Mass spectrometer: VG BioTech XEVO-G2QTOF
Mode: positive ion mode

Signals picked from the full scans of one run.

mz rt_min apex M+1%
367.187 11.77 4.0e2 -
124.090 11.77 3.0e2 -
353.214 11.77 2.3e2 -
353.205 11.78 3.2e2 -
184.984 11.78 1.5e2 -
527.235 11.78 1.5e2 -
121.065 11.78 2.5e2 -
413.309 11.78 1.7e2 -
458.287 11.78 1.3e2 -
279.095 11.80 1.8e2 -
235.173 11.80 1.8e2 -
351.193 11.80 4.0e2 -
419.320 11.80 3.1e2 -
236.959 11.80 2.6e2 -
607.287 11.80 1.7e2 -
351.189 11.81 3.7e2 -
135.081 11.81 3.2e2 -
367.191 11.81 3.0e2 -
233.074 11.81 2.2e2 -
638.401 11.81 1.6e2 -
422.300 11.81 1.6e2 -
526.219 11.81 1.5e2 -
350.177 11.81 1.2e2 -
111.021 11.84 3.6e2 -
677.466 11.84 2.1e2 -
207.161 11.86 2.8e2 -
614.472 11.86 1.5e2 -
769.378 11.87 3.2e2 53
748.403 11.87 1.9e2 -
766.516 11.87 1.8e2 -
769.387 11.88 2.5e2 -
788.482 11.88 2.1e2 -
231.096 11.88 1.9e2 -
769.360 11.88 1.9e2 -
816.527 11.88 1.5e2 -
854.572 11.88 1.4e2 -
340.354 11.89 2.1e2 -
347.185 11.89 2.1e2 -
353.197 11.89 1.3e2 -
289.139 11.91 4.5e2 -
793.562 11.91 3.6e2 -
526.827 11.91 1.3e2 -
548.328 11.92 2.5e2 -
273.167 11.92 1.5e2 -
365.183 11.92 1.5e2 -
363.149 11.92 1.4e2 -
254.155 11.93 3.7e2 -
1013.674 11.93 2.9e2 -
234.963 11.93 2.6e2 -
969.624 11.93 2.4e2 -
284.333 11.93 2.1e2 -
275.127 11.93 1.8e2 -
353.205 11.95 2.4e2 -
970.645 11.95 2.0e2 -
515.858 11.95 1.6e2 -
969.661 11.98 3.5e2 -
353.214 11.98 3.3e2 -
482.299 11.98 2.9e2 -
493.844 11.98 2.6e2 -
236.145 11.98 2.4e2 -
189.961 11.98 1.9e2 -
537.873 11.98 1.8e2 -
86.077 11.98 1.6e2 -
927.620 11.98 1.5e2 -
235.184 11.99 3.0e2 -
839.584 11.99 2.5e2 -
251.186 11.99 1.8e2 -
379.148 11.99 1.7e2 -
837.553 12.00 4.8e2 -
969.674 12.00 4.5e2 -
136.017 12.00 2.3e2 -
565.137 12.00 2.2e2 -
279.098 12.00 2.0e2 -
526.239 12.00 1.8e2 -
548.841 12.00 1.6e2 -
1014.677 12.00 1.4e2 -
549.336 12.01 2.2e2 -
927.645 12.01 1.7e2 -
504.300 12.02 4.6e2 -
926.610 12.02 2.9e2 -
254.147 12.02 2.7e2 -
122.924 12.02 2.2e2 -
526.821 12.02 2.2e2 61
685.569 12.02 1.8e2 -
926.661 12.02 1.7e2 -
853.577 12.02 1.5e2 -
331.155 12.02 1.3e2 -
350.186 12.02 1.2e2 -
482.798 12.02 1.2e2 -
793.520 12.02 3.0e2 -
640.544 12.02 2.9e2 -
187.125 12.02 2.2e2 -
883.590 12.02 1.8e2 -
839.568 12.02 1.5e2 -
191.963 12.02 1.4e2 -
617.450 12.03 3.8e2 -
728.591 12.03 2.5e2 -
662.459 12.03 2.4e2 -
242.287 12.03 2.3e2 -
795.528 12.03 1.4e2 -
